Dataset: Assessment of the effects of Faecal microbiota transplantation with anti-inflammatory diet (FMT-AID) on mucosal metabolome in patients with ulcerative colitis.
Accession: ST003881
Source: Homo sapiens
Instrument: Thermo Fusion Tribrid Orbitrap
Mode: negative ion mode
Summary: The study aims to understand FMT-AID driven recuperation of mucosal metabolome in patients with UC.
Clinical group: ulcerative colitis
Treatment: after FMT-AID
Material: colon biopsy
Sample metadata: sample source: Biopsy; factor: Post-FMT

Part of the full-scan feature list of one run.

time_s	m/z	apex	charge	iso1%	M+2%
220	184.986	6.5e4	-	-	-
220	240.903	1.9e4	-	-	-
220	490.819	1.6e4	-	-	-
220	252.881	1.1e4	-	-	-
221	411.013	6.0e4	-	-	-
221	102.949	4.2e4	-	-	-
221	277.877	2.8e4	-	-	-
221	390.955	2.6e4	-	-	-
221	301.835	2.6e4	-	-	-
221	364.067	1.7e4	-	-	-
221	213.880	1.6e4	-	-	-
221	142.936	1.3e4	-	-	-
221	414.044	1.2e4	-	-	-
223	329.086	2.0e5	1	10	-
223	134.047	1.9e5	-	-	-
223	266.090	6.0e4	-	-	-
223	325.073	3.4e4	-	-	-
223	313.093	2.4e4	-	-	-
223	189.932	2.0e4	-	-	-
223	392.952	1.5e4	-	-	-
223	114.990	1.2e4	-	-	-
225	384.099	1.8e5	1	15	-
225	406.081	2.8e4	-	-	-
225	105.960	2.6e4	-	-	-
225	178.872	2.4e4	-	-	-
225	394.892	2.0e4	-	-	-
225	158.901	1.4e4	-	-	-
227	166.015	5.6e4	-	-	-
227	226.966	3.2e4	-	-	-
227	544.239	2.2e4	-	-	-
227	628.058	1.8e4	-	-	-
227	445.018	1.4e4	-	-	-
227	201.125	1.4e4	-	-	-
227	506.974	1.2e4	-	-	-
227	235.933	1.1e4	-	-	-
228	157.901	1.2e5	-	-	-
228	242.944	1.1e5	-	-	-
228	384.034	6.2e4	-	-	-
228	316.948	4.0e4	-	-	-
228	452.021	1.5e4	-	-	-
228	193.877	1.4e4	-	-	-
228	184.890	1.4e4	-	-	-
228	347.053	1.4e4	-	-	-
228	159.869	1.3e4	-	-	-
228	112.987	1.1e4	-	-	-
230	158.979	1.4e5	-	-	-
230	237.088	9.2e4	-	-	-
230	122.025	5.4e4	-	-	-
230	437.010	4.0e4	-	-	-
230	183.848	3.8e4	-	-	-
230	199.881	3.1e4	-	-	-
230	348.038	2.7e4	-	-	-
230	341.146	2.5e4	-	-	-
230	185.845	2.4e4	-	-	-
230	599.099	2.3e4	-	-	-
230	307.034	2.2e4	-	-	-
230	430.039	2.1e4	-	-	-
230	130.984	1.9e4	-	-	-
230	347.028	1.6e4	-	-	-
230	211.918	1.6e4	-	-	-
230	347.031	1.5e4	-	-	-
230	491.963	1.5e4	-	-	-
230	160.062	1.4e4	-	-	-
230	457.206	1.4e4	-	-	-
230	100.926	1.2e4	-	-	-
230	327.860	1.2e4	-	-	-
232	369.022	2.2e5	1	11	-
232	346.056	1.1e5	-	-	-
232	335.892	6.5e4	-	-	-
232	445.008	4.1e4	-	-	-
232	445.958	3.9e4	-	-	-
232	418.980	3.8e4	-	-	-
232	446.966	3.7e4	-	-	-
232	568.311	3.6e4	-	-	-
232	415.028	3.5e4	-	-	-
232	146.961	3.2e4	-	-	-
232	159.894	3.0e4	-	-	-
232	410.032	2.9e4	-	-	-
232	305.019	2.6e4	-	-	-
232	418.098	2.5e4	-	-	-
232	290.855	2.4e4	-	-	-
232	588.076	2.1e4	-	-	-
232	404.999	2.1e4	-	-	-
232	440.962	2.1e4	-	-	-
232	161.894	1.9e4	-	-	-
232	430.993	1.7e4	-	-	-
232	404.016	1.6e4	-	-	-
232	466.990	1.6e4	-	-	-
232	440.013	1.5e4	-	-	-
232	238.913	1.5e4	-	-	-
232	187.889	1.5e4	-	-	-
232	617.109	1.4e4	-	-	-
232	210.867	1.1e4	-	-	-
234	187.109	2.8e4	-	-	-
234	85.946	1.4e4	-	-	-
235	489.232	4.6e4	-	-	-
235	317.100	2.4e4	-	-	-
235	138.056	1.1e4	-	-	-
237	267.082	2.3e5	-	-	-
237	403.049	2.1e5	-	-	-
237	325.033	1.9e5	1	9	-
237	615.122	1.7e5	1	22	-
237	182.046	1.2e5	-	-	-
237	352.052	1.1e5	1	12	-
237	387.024	9.0e4	-	-	-
237	451.121	9.0e4	-	-	-
237	479.984	7.1e4	-	-	-
237	461.979	6.5e4	-	-	-
237	415.005	5.2e4	-	-	-
237	351.035	4.7e4	-	-	-
237	468.111	4.0e4	-	-	-
237	147.066	3.1e4	-	-	-
237	336.059	2.8e4	-	-	-
237	591.111	2.1e4	-	-	-
237	408.002	2.1e4	-	-	-
237	256.956	1.7e4	-	-	-
237	304.048	1.6e4	-	-	-
237	693.113	1.6e4	-	-	-
237	365.072	1.4e4	-	-	-
239	365.051	2.5e5	1	9	-
239	586.143	1.8e5	-	-	-
239	366.999	1.5e5	-	-	-
239	385.010	1.5e5	1	7	-
239	268.071	1.4e5	-	-	-
239	588.067	1.4e5	1	29	-
239	598.151	1.2e5	-	-	-
239	625.125	1.2e5	1	24	-
239	397.032	1.1e5	1	16	24
239	633.121	9.7e4	-	-	-
239	635.081	8.6e4	-	-	-
239	313.080	6.6e4	-	-	-
239	66.768	5.2e4	-	-	-
239	343.090	5.0e4	-	-	-
239	619.108	4.7e4	-	-	-
239	357.106	4.4e4	-	-	-
239	593.114	4.1e4	-	-	-
239	66.769	4.0e4	-	-	-
239	381.055	4.0e4	-	-	-
239	656.054	3.1e4	-	-	-
239	410.001	3.0e4	-	-	-
239	381.067	2.7e4	-	-	-
239	620.134	2.4e4	-	-	-
239	91.005	2.4e4	-	-	-
239	89.026	1.9e4	-	-	-
241	328.090	2.3e5	-	-	-
241	596.172	2.3e5	-	-	-
241	572.148	1.9e5	-	-	-
241	318.062	1.9e5	-	-	-
241	345.081	1.1e5	-	-	-
241	611.183	1.0e5	-	-	-
241	283.082	8.7e4	-	-	-
241	380.052	7.7e4	-	-	-
241	427.008	7.1e4	-	-	-
241	613.162	6.4e4	-	-	-
241	588.140	5.9e4	-	-	-
241	150.042	4.4e4	-	-	-
241	400.021	4.3e4	-	-	-
241	630.133	4.1e4	-	-	-
241	380.061	3.6e4	-	-	-
241	302.136	3.4e4	-	-	-
241	640.136	3.0e4	-	-	-
241	417.000	2.4e4	-	-	-
241	331.067	2.3e4	-	-	-
241	341.068	2.1e4	-	-	-
241	268.374	2.0e4	-	-	-
241	610.126	2.0e4	-	-	-
241	265.783	2.0e4	-	-	-
242	399.116	9.2e4	-	-	-
242	418.060	3.5e4	-	-	-
242	235.082	3.5e4	-	-	-
242	340.043	3.1e4	-	-	-
242	173.468	2.0e4	-	-	-
242	412.043	1.8e4	-	-	-
242	205.035	1.5e4	-	-	-
244	547.120	1.2e5	-	-	-
244	199.022	5.6e4	-	-	-
244	87.045	3.6e4	-	-	-
244	153.017	3.1e4	-	-	-
244	558.326	2.3e4	-	-	-
244	643.344	1.3e4	-	-	-
244	320.051	1.2e4	-	-	-
246	627.087	2.3e5	1	19	-
246	444.138	1.4e5	-	-	-
246	490.143	9.1e4	-	-	-
246	287.090	8.8e4	-	-	-
246	419.988	4.7e4	-	-	-
246	418.030	4.4e4	-	-	-
246	240.051	3.9e4	-	-	-
246	372.974	3.2e4	-	-	-
246	163.061	2.2e4	-	-	-
246	192.034	1.8e4	-	-	-
246	440.012	1.7e4	-	-	-
246	404.015	1.7e4	-	-	-
246	236.878	1.5e4	-	-	-
246	441.970	1.5e4	-	-	-
246	110.025	1.5e4	-	-	-
248	207.077	1.6e5	-	-	-
248	190.051	1.3e5	-	-	-
248	260.024	1.1e5	1	10	-
248	313.040	8.3e4	-	-	-
